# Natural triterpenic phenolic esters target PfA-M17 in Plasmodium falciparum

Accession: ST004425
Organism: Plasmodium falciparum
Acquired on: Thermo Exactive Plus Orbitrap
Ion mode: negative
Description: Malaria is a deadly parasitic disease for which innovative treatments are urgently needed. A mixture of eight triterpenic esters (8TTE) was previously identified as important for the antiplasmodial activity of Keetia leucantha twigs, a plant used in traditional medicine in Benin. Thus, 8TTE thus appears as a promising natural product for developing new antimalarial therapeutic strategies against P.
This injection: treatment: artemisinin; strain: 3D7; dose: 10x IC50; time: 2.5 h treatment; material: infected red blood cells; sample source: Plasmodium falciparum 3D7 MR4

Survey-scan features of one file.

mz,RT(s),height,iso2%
116.929,379,4.7e6,-
98.974,379,4.7e6,-
196.895,380,2.4e6,-
156.991,381,4.2e6,-
194.943,381,3.7e6,-
292.915,381,1.0e6,-
196.950,381,4.3e6,-
262.048,381,2.2e6,-
116.928,382,4.7e6,-
132.946,382,4.8e5,-
158.925,382,1.9e6,-
194.965,382,6.6e5,-
194.949,383,3.6e6,-
178.940,383,1.3e6,-
292.915,383,1.3e6,-
194.950,384,3.0e6,-
292.930,384,8.9e5,-
194.942,385,3.7e6,-
97.974,386,6.9e5,-
156.991,386,4.4e6,-
140.977,386,2.8e6,-
158.925,386,2.0e6,-
96.983,386,7.0e5,-
586.854,387,4.2e6,-
684.831,387,1.2e6,-
97.105,387,6.1e5,-
490.882,388,5.0e5,-
116.929,390,4.4e6,-
156.991,390,4.6e6,2
194.927,390,5.1e5,-
196.950,391,4.8e6,-
140.976,391,3.1e6,-
96.977,391,3.2e6,-
96.996,391,2.4e6,-
96.960,391,1.2e6,-
98.974,392,5.0e6,-
140.976,392,3.1e6,-
96.976,392,2.5e6,-
292.915,392,1.6e6,-
97.074,392,6.9e5,-
